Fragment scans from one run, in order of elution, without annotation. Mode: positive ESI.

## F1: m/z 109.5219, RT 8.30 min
BEGIN PEAKS
	87.0044  100
	77.9992  15
	69.0452  13
	98.0140  12
	96.0096  10
	72.9379  6
	93.0453  5
	86.0068  4
END PEAKS

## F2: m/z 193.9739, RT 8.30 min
BEGIN PEAKS
	135.0440  100
	58.0658  22
	107.0494  21
	176.0698  4
END PEAKS

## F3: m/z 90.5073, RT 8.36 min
BEGIN PEAKS
	72.0813  100
	70.0658  6
END PEAKS

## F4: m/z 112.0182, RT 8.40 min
BEGIN PEAKS
	89.0023  100
	98.0075  56
	112.0182  29
	88.0048  7
	97.0098  6
	107.0124  5
END PEAKS

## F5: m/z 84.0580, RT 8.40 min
BEGIN PEAKS
	84.0560  100
	56.0502  56
	71.9104  5
END PEAKS

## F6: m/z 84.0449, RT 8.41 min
BEGIN PEAKS
	84.0449  100
	56.0502  23
END PEAKS

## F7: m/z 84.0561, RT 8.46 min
BEGIN PEAKS
	84.0560  100
	56.0502  40
	57.0533  5
	61.9261  4
END PEAKS

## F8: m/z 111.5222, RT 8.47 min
BEGIN PEAKS
	88.0046  100
	97.0099  67
	89.0024  51
	98.0076  27
	70.0658  10
	100.0118  8
	57.9355  5
	78.9994  5
END PEAKS

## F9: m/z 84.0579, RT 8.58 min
BEGIN PEAKS
	84.0560  100
	56.0502  38
END PEAKS

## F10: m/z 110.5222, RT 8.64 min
BEGIN PEAKS
	88.0046  100
	97.0098  55
	87.0044  40
	69.0453  11
	77.9991  6
	96.0096  5
	70.0657  5
	99.0135  4
	78.9994  4
	72.9377  4
	93.0451  4
END PEAKS

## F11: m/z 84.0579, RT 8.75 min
BEGIN PEAKS
	84.0560  100
	56.0502  36
	57.0535  14
END PEAKS

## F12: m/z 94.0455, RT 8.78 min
BEGIN PEAKS
	71.0296  100
	80.0349  25
	62.0247  6
	66.0255  5
END PEAKS

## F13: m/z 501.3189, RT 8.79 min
BEGIN PEAKS
	501.3175  100
	374.0280  3
	105.9782  2
	332.2542  2
	436.6817  2
END PEAKS

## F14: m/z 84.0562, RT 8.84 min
BEGIN PEAKS
	84.0560  100
	56.0501  45
	57.0535  18
	68.9744  3
END PEAKS

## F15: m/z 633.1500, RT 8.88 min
BEGIN PEAKS
	633.1487  100
	211.0950  1
	396.0128  1
	244.1323  1
	293.1709  1
	314.0752  1
END PEAKS

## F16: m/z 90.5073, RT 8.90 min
BEGIN PEAKS
	72.0814  100
	71.9374  12
	75.8919  6
END PEAKS

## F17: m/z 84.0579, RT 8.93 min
BEGIN PEAKS
	84.0560  100
	56.0502  32
	57.0535  17
END PEAKS

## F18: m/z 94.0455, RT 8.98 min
BEGIN PEAKS
	71.0296  100
	80.0349  10
	67.8855  10
END PEAKS

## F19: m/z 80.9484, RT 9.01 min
BEGIN PEAKS
	54.0346  100
	80.9483  18
	79.0546  7
	78.8950  5
	59.9242  4
END PEAKS

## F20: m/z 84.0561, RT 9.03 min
BEGIN PEAKS
	84.0560  100
	56.0502  46
	57.0535  44
	72.9856  2
END PEAKS

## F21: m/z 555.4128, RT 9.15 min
BEGIN PEAKS
	555.4125  100
	391.2809  71
	254.1380  41
	236.1276  36
	190.1222  16
	208.1329  9
	279.1562  9
	163.1116  8
	162.1274  7
	443.2871  6
	107.0495  6
	366.2610  4
	121.1010  3
	331.1629  3
	145.1014  3
	181.1216  3
	218.1179  2
	391.2297  2
END PEAKS

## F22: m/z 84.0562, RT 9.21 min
BEGIN PEAKS
	57.0536  100
	84.0561  88
	56.0502  66
END PEAKS

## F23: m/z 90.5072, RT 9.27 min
BEGIN PEAKS
	72.0813  100
	72.0452  7
	58.0295  5
END PEAKS

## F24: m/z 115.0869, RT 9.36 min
BEGIN PEAKS
	73.0766  100
	56.0502  44
	59.0373  42
	115.0868  25
	72.0813  22
	70.0658  17
	82.0530  16
	69.0704  9
	98.0604  8
	97.0766  8
	59.0611  7
	74.0607  7
	67.0297  4
	91.0090  4
	107.0607  4
END PEAKS

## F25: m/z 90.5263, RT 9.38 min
BEGIN PEAKS
	72.0813  100
	71.4828  11
	58.8426  5
	54.6494  5
END PEAKS

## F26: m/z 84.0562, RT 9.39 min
BEGIN PEAKS
	57.0535  100
	56.0502  59
	84.0562  59
END PEAKS

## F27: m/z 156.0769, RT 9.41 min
BEGIN PEAKS
	156.0809  100
	110.0716  94
	58.0658  38
	69.0454  33
	98.0476  13
	97.0761  10
	68.0501  9
	139.0745  8
	56.0502  8
	114.0660  8
	71.9685  8
	59.0611  7
	98.0966  5
	93.9524  5
END PEAKS

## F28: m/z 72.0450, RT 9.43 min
BEGIN PEAKS
	55.0550  100
	72.0449  76
	57.0580  32
	55.0185  10
	56.0502  4
	54.0346  4
END PEAKS

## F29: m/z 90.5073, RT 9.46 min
BEGIN PEAKS
	72.0814  100
	72.0450  14
	66.0250  6
END PEAKS

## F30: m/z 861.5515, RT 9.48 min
BEGIN PEAKS
	163.1116  100
	107.0494  68
	415.1744  36
	527.3008  26
	471.2373  26
	83.0496  25
	149.0595  18
	147.0804  13
	219.1741  13
	563.2260  11
	861.5493  11
	581.2390  7
	619.2874  7
	205.1225  6
	159.0805  6
	675.3475  5
	121.0648  4
	731.4169  3
END PEAKS

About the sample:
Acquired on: Q Exactive Plus
Preparation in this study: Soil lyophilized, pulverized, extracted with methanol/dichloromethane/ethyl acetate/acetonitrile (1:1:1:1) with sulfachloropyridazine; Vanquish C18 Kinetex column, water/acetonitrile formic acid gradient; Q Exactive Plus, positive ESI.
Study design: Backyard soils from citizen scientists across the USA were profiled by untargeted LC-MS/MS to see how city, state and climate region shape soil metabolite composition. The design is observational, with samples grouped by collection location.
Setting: city: Harrah
Extract: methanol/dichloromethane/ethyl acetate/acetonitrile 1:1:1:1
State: OK
Method: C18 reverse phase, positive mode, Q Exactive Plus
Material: backyard soil
Data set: Universtiy of Oklahoma USA soils 2019
Keywords: soil, citizen science
MassIVE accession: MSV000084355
